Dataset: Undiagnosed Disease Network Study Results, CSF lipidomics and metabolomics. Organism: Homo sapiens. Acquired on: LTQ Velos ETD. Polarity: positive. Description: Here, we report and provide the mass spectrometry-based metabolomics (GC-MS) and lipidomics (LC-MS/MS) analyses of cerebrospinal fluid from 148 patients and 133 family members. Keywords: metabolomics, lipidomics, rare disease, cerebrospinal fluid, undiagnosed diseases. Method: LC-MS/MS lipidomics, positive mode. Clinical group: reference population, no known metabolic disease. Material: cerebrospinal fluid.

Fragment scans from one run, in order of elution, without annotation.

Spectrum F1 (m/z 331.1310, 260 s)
83.065	10
101.059	5
174.998	70
181.020	6
227.039	9
231.062	43
275.039	100
313.183	8

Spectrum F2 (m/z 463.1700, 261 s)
275.009	9
351.040	18
407.103	100
463.166	25

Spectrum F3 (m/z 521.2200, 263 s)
101.899	74
113.028	71
232.880	76
237.218	85
256.970	66
266.723	76
284.884	77
409.181	100
465.114	100
483.245	74

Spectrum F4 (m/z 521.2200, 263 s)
444.289	28
461.128	81
463.282	53
465.109	34
477.308	21
489.399	27
502.477	23
503.295	100
504.341	74
515.433	29

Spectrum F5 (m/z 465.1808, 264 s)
387.181	64
409.105	24
433.104	100

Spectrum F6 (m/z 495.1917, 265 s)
369.224	13
439.114	100
495.185	19

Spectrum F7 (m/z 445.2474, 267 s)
243.170	11
269.149	11
281.133	15
327.170	12
385.178	13
387.336	20
389.362	11
427.379	57
428.265	18
429.160	100

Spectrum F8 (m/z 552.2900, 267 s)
196.985	5
450.243	6
465.125	100
492.278	10
494.320	7
533.855	10
534.468	6
535.342	7
543.906	17
546.393	5

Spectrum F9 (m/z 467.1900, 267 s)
331.133	21
332.135	29
333.137	78
378.096	15
379.098	33
389.200	60
411.123	12
433.154	11
435.161	100
467.186	77

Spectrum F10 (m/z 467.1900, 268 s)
332.177	4
387.272	10
388.270	62
389.197	47
409.179	6
410.175	22
411.141	18
433.309	12
434.245	100
435.163	79

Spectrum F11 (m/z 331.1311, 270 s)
83.080	10
175.034	71
181.048	6
227.108	10
231.080	44
275.072	100
313.178	5

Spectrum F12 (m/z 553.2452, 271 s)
495.171	100
496.184	92
545.099	5

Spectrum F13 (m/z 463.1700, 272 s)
275.009	19
351.040	21
406.128	6
407.103	100
463.165	77

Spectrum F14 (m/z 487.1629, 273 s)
425.176	2
426.120	2
427.211	1
431.305	2
440.038	5
469.289	4
477.972	2
478.796	2
482.044	2
487.164	100

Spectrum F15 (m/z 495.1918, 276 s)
369.139	12
439.082	100
440.082	5

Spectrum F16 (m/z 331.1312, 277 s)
101.063	5
175.053	69
181.074	7
227.135	7
231.059	45
275.075	100
313.203	5

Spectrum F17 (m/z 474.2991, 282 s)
387.239	25
397.290	14
414.127	16
416.117	15
419.124	20
430.143	15
439.262	32
455.500	14
456.408	56
457.197	100

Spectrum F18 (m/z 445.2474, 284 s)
222.838	40
282.807	46
323.664	41
389.265	51
411.153	54
413.210	62
427.365	100
428.387	64
429.106	48
436.762	87

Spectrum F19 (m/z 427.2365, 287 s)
185.139	40
269.213	32
295.120	16
297.128	28
315.234	86
367.208	46
383.152	18
391.203	22
409.182	100
410.241	41

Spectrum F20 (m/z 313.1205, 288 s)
83.055	46
138.109	100
139.174	13
153.134	17
174.998	22
227.088	6
257.034	81
295.174	8

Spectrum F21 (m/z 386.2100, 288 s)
225.024	5
313.062	4
326.383	8
350.973	9
369.157	100

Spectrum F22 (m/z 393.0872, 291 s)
336.979	100
393.090	29

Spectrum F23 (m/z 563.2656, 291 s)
488.161	17
521.124	28
546.120	100

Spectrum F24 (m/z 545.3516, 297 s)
371.254	18
485.185	50
487.149	49
488.116	100
489.123	86
501.152	18
503.075	24
509.294	19
527.131	75
528.200	49

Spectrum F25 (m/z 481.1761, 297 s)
165.032	7
181.027	9
195.042	40
245.095	9
313.121	10
369.051	12
369.184	11
425.114	100
481.176	34

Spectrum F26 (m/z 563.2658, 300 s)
503.137	9
505.324	10
507.126	100
545.409	26
546.240	6
554.128	7

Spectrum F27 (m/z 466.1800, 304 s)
104.107	51
184.074	100
393.088	11
448.284	14

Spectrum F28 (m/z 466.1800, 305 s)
104.093	13
184.052	27
448.391	100
449.161	68

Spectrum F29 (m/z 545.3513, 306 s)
473.066	13
478.469	30
485.218	26
487.050	18
489.135	75
509.341	13
527.371	28
528.121	19
536.968	27
545.349	100

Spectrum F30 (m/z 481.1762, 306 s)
165.032	7
181.027	8
195.043	41
245.095	7
313.121	10
369.052	11
369.184	12
425.114	100
481.177	35

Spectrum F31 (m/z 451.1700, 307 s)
165.032	16
231.079	8
260.993	9
331.132	100
339.041	12
377.093	42
387.195	56
395.103	89
433.155	52
451.164	43

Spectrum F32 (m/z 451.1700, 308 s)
387.202	54
393.156	5
394.222	22
395.118	100
433.147	45

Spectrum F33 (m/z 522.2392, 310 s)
299.758	10
343.931	8
449.144	30
462.279	11
463.197	7
467.169	6
487.322	7
504.256	19
505.245	28
513.863	100

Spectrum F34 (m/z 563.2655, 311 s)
487.307	19
496.208	27
497.303	71
503.184	81
504.235	30
505.309	67
507.143	79
531.379	24
545.351	100
546.380	64

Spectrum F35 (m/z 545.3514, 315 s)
270.971	6
322.335	8
478.362	39
485.822	7
489.200	6
498.789	6
506.438	6
527.153	10
536.332	100
537.007	28

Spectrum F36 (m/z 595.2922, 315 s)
213.054	4
409.108	6
425.114	28
481.177	100
539.232	8

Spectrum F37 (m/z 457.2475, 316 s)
156.139	49
157.142	8
213.008	100
401.033	9
457.245	8

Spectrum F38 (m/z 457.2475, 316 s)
156.111	74
212.950	100
369.240	23
390.278	43
397.192	44
399.223	24
401.018	72
411.276	23
413.165	29
439.321	94

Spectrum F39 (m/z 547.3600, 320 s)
487.230	74
488.236	15
489.313	16
498.928	15
511.325	16
528.648	13
529.337	94
530.343	100
538.135	15
541.085	37

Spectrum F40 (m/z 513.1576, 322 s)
177.032	4
213.009	100
245.095	6
401.033	13
457.096	68
513.159	10

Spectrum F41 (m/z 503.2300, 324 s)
217.100	20
353.189	8
371.200	2
447.171	29
503.234	100

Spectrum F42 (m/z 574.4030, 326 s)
321.656	9
497.339	10
511.360	8
514.335	13
515.214	11
539.399	15
556.308	49
557.323	100
565.346	79
565.999	20

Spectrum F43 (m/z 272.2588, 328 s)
100.065	100
104.058	7
254.250	98
255.149	38

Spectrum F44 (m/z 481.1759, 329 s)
165.032	7
181.027	11
189.032	5
195.042	38
245.095	12
313.121	9
369.051	12
369.183	8
425.114	100
481.176	27

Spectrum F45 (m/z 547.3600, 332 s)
447.086	12
459.270	10
487.215	74
488.223	20
489.208	14
528.470	16
529.330	100
530.343	92
538.104	38
538.932	10

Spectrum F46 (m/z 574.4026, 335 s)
480.775	13
481.560	19
497.407	18
514.067	14
520.488	21
524.785	28
539.430	20
556.410	78
557.406	100
566.092	15

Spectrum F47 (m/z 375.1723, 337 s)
263.048	47
319.110	100
375.174	61

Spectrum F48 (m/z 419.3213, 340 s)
133.084	4
162.111	22
163.117	44
190.084	7
191.090	88
192.096	100
209.123	62
373.316	8

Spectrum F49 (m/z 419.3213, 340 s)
163.125	5
191.087	12
192.087	13
208.100	10
209.099	100
372.341	7
373.302	10
400.314	18
401.308	27

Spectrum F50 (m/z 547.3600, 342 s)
475.536	9
487.336	38
488.331	8
529.379	28
530.376	26
538.216	100
538.955	36

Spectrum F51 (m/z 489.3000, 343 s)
319.111	5
320.114	23
321.116	19
375.172	12
376.176	70
377.179	100
433.241	13

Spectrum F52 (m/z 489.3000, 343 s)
376.132	7
377.159	10
431.379	7
432.265	49
433.187	100

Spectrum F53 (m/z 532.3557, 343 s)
319.110	5
375.173	100
431.236	80
487.299	29

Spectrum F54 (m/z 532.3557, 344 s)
431.200	24
487.229	100

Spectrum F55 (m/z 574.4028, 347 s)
452.454	10
497.422	11
520.410	11
524.887	27
539.333	10
542.663	10
548.678	10
556.376	100
557.367	73
566.263	9

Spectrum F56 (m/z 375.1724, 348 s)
263.048	47
319.111	100
375.174	59

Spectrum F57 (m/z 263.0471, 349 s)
123.150	11
187.227	4
189.231	7
203.192	8
217.218	18
227.192	5
231.111	29
235.174	5
245.177	100

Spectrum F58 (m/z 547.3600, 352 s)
475.059	8
487.205	23
488.329	4
529.362	22
530.413	27
538.168	100
538.855	30

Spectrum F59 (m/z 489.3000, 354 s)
133.086	7
141.065	4
320.115	12
321.118	21
353.194	5
375.172	9
376.176	54
377.179	100
423.364	5
433.241	14

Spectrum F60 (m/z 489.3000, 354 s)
376.162	6
377.220	9
431.366	6
432.215	37
433.204	100
471.306	19
472.291	37
